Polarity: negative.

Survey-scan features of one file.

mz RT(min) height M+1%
785.208 3.98 7.7e1 -
755.200 3.99 6.7e3 33
385.113 3.99 1.2e3 24
205.052 3.99 2.9e2 17
808.113 3.99 2.2e2 -
854.139 3.99 2.1e2 -
484.035 3.99 1.7e2 40
853.169 3.99 1.5e2 -
247.065 3.99 1.3e2 -
873.145 3.99 9.7e1 -
577.162 3.99 9.2e1 46
1195.249 3.99 5.9e1 -
825.155 3.99 5.9e1 -
609.148 4.00 2.1e2 -
809.128 4.00 1.6e2 -
681.245 4.00 6.7e1 55
855.128 4.01 1.4e2 -
667.185 4.02 6.3e1 -
431.192 4.03 3.9e2 27
385.189 4.03 3.0e2 -
352.107 4.03 7.8e1 21
551.172 4.03 7.1e1 -
193.054 4.04 7.4e1 -
369.084 4.05 5.4e2 -
370.093 4.06 1.1e2 -
785.220 4.08 9.2e1 -
533.168 4.14 9.0e1 -
551.179 4.14 6.8e1 -
1341.336 4.15 6.8e1 -
1341.362 4.16 6.3e1 58
369.086 4.18 2.0e2 -
755.205 4.19 2.8e2 -
513.212 4.20 1.1e2 -
593.149 4.27 1.9e3 32
692.072 4.27 1.0e2 -
693.073 4.27 9.0e1 -
322.099 4.27 8.2e1 -
402.090 4.29 6.4e2 20
235.120 4.29 8.8e1 -
420.041 4.30 1.8e2 33
753.223 4.37 3.1e2 44
739.202 4.39 1.4e2 35
385.190 4.40 2.2e2 24
530.109 4.40 1.1e2 -
431.196 4.40 1.0e2 -
475.173 4.40 8.1e1 -
402.092 4.42 5.8e2 20
739.209 4.45 3.5e2 33
521.200 4.45 8.2e1 -
797.326 4.48 1.7e2 -
813.325 4.48 1.6e2 44
509.056 4.52 1.4e2 -
543.063 4.52 7.5e1 -
477.053 4.53 3.5e3 -
478.066 4.53 1.1e3 -
446.045 4.53 1.0e3 -
447.054 4.53 7.8e2 -
479.064 4.53 7.5e2 37
575.981 4.53 2.0e2 -
448.072 4.54 1.9e3 -
547.006 4.54 7.5e1 -
464.073 4.55 6.6e2 -
466.071 4.55 1.2e2 -
740.212 4.55 7.1e1 -
431.193 4.57 6.2e2 23
530.111 4.57 2.6e2 -
485.114 4.57 9.6e1 -
824.289 4.57 5.9e1 -
753.229 4.59 1.0e2 45
577.147 4.62 4.9e3 -
578.160 4.62 1.9e3 25
676.077 4.62 3.9e2 -
677.082 4.62 3.2e2 35
1155.335 4.62 1.4e2 53
640.143 4.62 7.8e1 -
675.110 4.62 6.1e1 -
565.189 4.67 1.2e2 -
385.118 4.67 8.9e1 -
521.205 4.70 1.9e2 32
329.142 4.70 1.5e2 -
781.296 4.73 8.5e1 58
533.167 4.79 1.4e2 36
341.123 4.80 2.3e2 -
562.063 4.80 1.7e2 -
463.149 4.80 1.7e2 18
389.126 4.81 8.1e1 -
649.186 4.84 7.7e1 -
753.230 4.84 6.7e1 -
510.191 4.88 9.1e1 -
484.996 4.90 7.7e1 -
703.110 4.90 6.6e2 36
701.126 4.90 2.9e2 -
223.517 4.90 2.2e2 -
737.070 4.90 1.6e2 -
807.309 4.90 7.9e1 45
732.061 4.91 2.7e3 66
223.044 4.91 2.3e3 -
339.074 4.91 9.6e2 17
164.045 4.91 8.3e2 -
224.067 4.91 8.1e2 -
133.015 4.91 6.5e2 -
223.420 4.91 5.5e2 -
730.055 4.91 4.7e2 -
438.999 4.91 4.4e2 27
208.038 4.91 4.3e2 20
179.071 4.91 4.1e2 -
115.004 4.91 2.9e2 6
1073.155 4.91 2.2e2 -
225.066 4.91 1.9e2 -
1072.151 4.91 1.8e2 -
149.025 4.91 1.7e2 -
456.005 4.91 1.6e2 -
165.055 4.91 1.5e2 -
728.070 4.91 1.4e2 53
717.081 4.91 1.3e2 52
1075.151 4.91 1.2e2 -
1071.137 4.91 1.2e2 -
711.140 4.91 9.3e1 -
665.130 4.91 8.5e1 -
649.176 4.91 8.4e1 36
1057.181 4.91 7.3e1 -
338.070 4.91 7.1e1 -
166.065 4.91 7.0e1 -
116.930 4.91 6.4e1 -
1465.146 4.91 6.4e1 118
677.133 4.92 2.2e3 36
427.102 4.92 4.1e2 26
731.058 4.92 4.1e2 -
149.027 4.92 1.7e2 -
222.056 4.92 1.6e2 -
401.127 4.92 1.4e2 35
561.123 4.92 1.2e2 -
163.041 4.92 9.9e1 -
1126.067 4.92 7.7e1 -
147.047 4.92 6.3e1 -
695.149 4.92 6.2e1 -
178.067 4.92 6.0e1 -
517.135 4.93 1.7e2 -
483.995 4.94 3.5e2 -
421.996 4.94 9.4e1 -
395.011 4.95 8.4e1 -
533.167 4.98 1.0e2 28
494.079 5.04 2.9e2 23
416.105 5.13 7.7e2 20
469.209 5.14 1.6e2 -
416.108 5.28 2.0e2 19
500.159 5.28 1.1e2 -
501.163 5.28 1.1e2 -
462.074 5.29 3.9e3 -
463.094 5.29 1.3e3 -
561.014 5.29 2.6e2 -
562.010 5.29 6.4e1 -
563.011 5.29 6.0e1 -
478.087 5.30 1.4e3 22
464.089 5.30 1.3e3 -
466.093 5.30 1.2e2 -
465.099 5.31 2.5e2 -
821.323 5.35 1.4e2 -
837.319 5.36 1.0e2 -
500.157 5.42 1.5e2 37
736.094 5.44 1.6e2 37
691.094 5.44 1.4e2 34
591.168 5.45 2.1e3 34
690.095 5.45 1.0e2 -
508.097 5.56 1.3e2 31
592.176 5.56 5.9e1 -
736.096 5.75 1.5e2 44
691.095 5.75 8.7e1 -
591.170 5.76 1.3e3 34
807.310 5.78 2.9e2 47
763.317 5.78 6.2e1 46
476.072 6.00 4.8e3 -
479.118 6.00 4.1e2 -
547.043 6.00 1.1e2 -
969.218 6.00 7.4e1 -
532.038 6.00 7.3e1 -
478.103 6.01 3.0e3 -
477.097 6.01 3.0e3 -
476.629 6.01 8.2e2 -
476.767 6.01 6.2e2 -
575.028 6.01 5.6e2 28
476.440 6.01 5.0e2 -
1006.136 6.01 3.6e2 42
953.223 6.01 3.4e2 45
480.110 6.01 2.6e2 24
556.069 6.01 1.6e2 -
477.659 6.01 9.0e1 -
1011.144 6.01 6.6e1 -
1483.281 6.01 6.2e1 107
529.025 6.02 9.8e1 -
977.199 6.03 1.0e2 -
546.074 6.03 7.7e1 -
1022.130 6.03 6.2e1 -
492.101 6.04 1.9e3 22
495.110 6.06 7.5e1 -
591.025 6.06 7.4e1 34
591.171 6.19 2.0e2 34
519.318 6.28 8.6e1 34
492.103 6.30 8.3e1 -
623.196 6.49 1.0e2 38
530.090 8.96 3.1e2 36
236.110 9.09 1.2e2 19
265.151 11.46 7.3e1 -
311.173 12.81 6.2e1 -
485.281 12.95 6.7e1 -
485.287 13.02 7.5e1 36
485.285 13.42 8.9e1 -
741.483 13.85 6.0e1 51
741.471 14.01 7.3e1 -
681.303 14.71 1.1e2 41
685.484 14.83 7.5e1 -
741.473 14.97 8.8e1 -
117.930 15.03 7.0e1 -
199.855 15.05 7.9e1 -
325.188 15.07 6.6e1 -
144.926 15.15 7.4e1 -
681.447 15.20 6.3e1 -
200.861 15.20 8.2e1 -
395.262 15.22 2.1e2 30
741.476 15.26 7.8e1 52
461.120 15.31 8.2e1 -
685.490 15.37 9.8e1 -
116.927 15.39 4.4e2 -
741.481 15.40 7.6e1 59
216.858 15.40 7.0e1 -
117.930 15.51 1.1e2 -
479.376 15.54 1.3e2 -
200.862 15.59 8.9e1 -
144.929 15.62 6.0e1 -
685.481 15.64 8.7e1 -
381.287 15.64 9.0e1 29
627.443 15.65 1.3e2 51
685.491 15.69 8.4e1 -
200.860 15.69 1.1e2 -
966.806 15.77 5.9e1 -
101.935 15.79 6.0e1 -
355.163 15.83 7.7e1 -
451.327 15.86 6.1e1 -
409.278 15.87 1.3e2 24
685.486 15.87 9.2e1 -
199.855 15.88 1.2e2 -
453.336 15.98 1.1e2 -
409.277 16.05 1.3e2 37
200.861 16.07 1.5e2 -
685.482 16.08 7.6e1 -
481.335 16.22 1.8e2 32
465.341 16.24 8.3e1 -
655.511 16.25 1.7e2 55
101.935 16.31 6.3e1 -
966.805 16.32 1.3e2 -
656.506 16.32 6.9e1 -
200.860 16.33 1.5e2 -
451.335 16.33 9.1e1 -
980.792 16.33 7.2e1 -
465.336 16.34 8.3e1 -
627.439 16.34 8.3e1 -
683.507 16.40 1.3e3 -
980.782 16.41 6.9e1 -
684.511 16.42 6.9e2 36
199.854 16.42 8.0e1 -
1133.840 16.43 6.1e1 -
465.343 16.45 9.0e1 -
424.339 16.45 6.6e1 -
423.328 16.46 2.0e2 -
495.319 16.46 1.1e2 -
1134.848 16.49 6.0e1 -
805.624 16.49 6.0e1 -
965.801 16.50 2.0e2 -
967.809 16.50 6.3e1 -
901.692 16.51 6.9e1 -
575.448 16.54 8.7e1 -
573.437 16.57 1.2e3 -
845.614 16.58 7.6e1 -
572.429 16.59 2.9e3 -
574.441 16.59 3.0e2 -
613.465 16.59 1.1e2 -
451.317 16.60 2.3e3 -
452.327 16.60 9.3e2 22
465.336 16.61 8.2e1 -
1134.877 16.62 9.0e1 -
467.355 16.63 2.5e2 35
711.507 16.63 1.0e2 -
711.499 16.64 1.2e2 50
967.810 16.67 7.5e1 -
805.630 16.67 6.2e1 -
1121.870 16.70 8.2e1 -
888.702 16.73 1.3e2 -
981.796 16.73 7.8e1 -
1148.864 16.84 9.6e1 -
1122.862 16.85 6.5e1 -
887.691 16.86 2.9e2 63
684.511 16.86 1.7e2 -
671.507 16.86 9.1e1 -
805.624 16.86 8.8e1 -
873.671 16.86 8.5e1 -
901.676 16.87 6.3e2 71
1119.852 16.87 2.6e2 -
685.502 16.87 8.5e1 -
200.860 16.87 6.4e1 -
684.515 16.88 1.5e2 -
915.674 16.88 6.4e1 88
1147.871 16.89 1.2e2 -
585.391 16.90 6.1e1 -
481.355 16.91 6.8e1 -
437.341 16.92 1.1e3 37
481.345 16.92 6.7e1 -
1107.863 16.94 1.6e2 -
915.685 16.94 7.5e1 -
697.512 16.95 1.9e2 58
1149.869 16.95 6.2e1 -
452.332 17.03 1.0e2 -
1161.861 17.03 6.0e1 -
112.987 17.04 1.5e2 -
684.509 17.04 1.3e2 -
873.681 17.04 1.1e2 62
1133.855 17.05 3.0e2 95
1147.869 17.05 2.0e2 67
981.790 17.05 1.5e2 34
669.513 17.05 1.4e2 57
1047.785 17.05 1.3e2 77
1122.849 17.05 1.0e2 -
805.617 17.05 8.6e1 71
698.506 17.05 8.6e1 -
1089.831 17.05 8.3e1 -
916.689 17.05 7.9e1 -
117.927 17.05 7.7e1 -
889.701 17.05 7.3e1 -
1108.868 17.05 7.1e1 -
627.440 17.05 6.7e1 -
963.776 17.05 6.5e1 -
997.808 17.05 6.4e1 -
585.369 17.06 1.9e2 -
967.803 17.06 1.6e2 -
815.594 17.06 1.0e2 55
1122.863 17.06 9.7e1 -
951.784 17.06 7.8e1 -
1089.839 17.06 7.5e1 -
993.784 17.06 6.6e1 -
465.325 17.06 3.6e3 -
466.339 17.06 1.7e3 22
915.671 17.06 1.4e2 -
565.266 17.06 9.5e1 -
831.607 17.06 8.0e1 -
685.505 17.06 7.7e1 -
1102.839 17.06 5.9e1 -
1103.823 17.07 6.3e1 -
999.799 17.08 7.4e1 67
479.317 17.10 1.0e3 -
100.933 17.12 2.9e2 -
699.505 17.12 2.7e2 -
200.861 17.12 8.9e1 25
677.422 17.12 8.9e1 -
859.588 17.12 8.8e1 82
700.499 17.13 1.3e2 -
697.514 17.15 3.0e2 57
670.506 17.15 6.6e1 -
684.520 17.16 1.0e2 -
1090.831 17.16 6.8e1 -
571.383 17.17 1.3e2 -
585.381 17.17 7.1e1 38
481.332 17.18 1.2e2 35
805.629 17.18 9.3e1 -
599.377 17.20 8.0e1 58
1211.898 17.20 6.4e1 -
451.351 17.21 1.3e3 37
1089.827 17.21 8.5e1 -
1047.792 17.22 1.0e2 -
915.671 17.23 7.2e1 -
963.774 17.23 6.9e1 81
685.505 17.23 6.6e1 -
805.617 17.24 9.8e1 -
1091.838 17.24 9.0e1 -
1048.775 17.25 7.9e1 -
968.806 17.25 6.2e1 -
480.346 17.26 1.2e2 -
951.767 17.26 9.0e1 -
699.498 17.28 6.8e1 -
806.629 17.28 6.8e1 -
1033.774 17.28 6.8e1 -
982.780 17.28 6.3e1 -
452.347 17.29 1.1e2 -
1147.862 17.31 1.7e2 -
769.448 17.31 7.3e1 -
200.858 17.31 7.2e1 -
437.345 17.32 8.1e1 -
669.522 17.33 1.5e3 53
902.689 17.34 8.7e1 -
527.448 17.36 1.5e2 43
1033.780 17.36 8.3e1 -
999.800 17.36 6.2e1 -
1103.837 17.38 6.7e1 -
452.334 17.39 8.0e1 -
1090.824 17.39 7.0e1 -
951.791 17.40 8.0e1 72
1121.854 17.41 2.2e2 43
806.624 17.42 6.3e1 -
1034.791 17.42 5.9e1 -
1048.782 17.44 9.8e1 -
1108.863 17.44 8.4e1 -
697.516 17.46 3.9e2 51
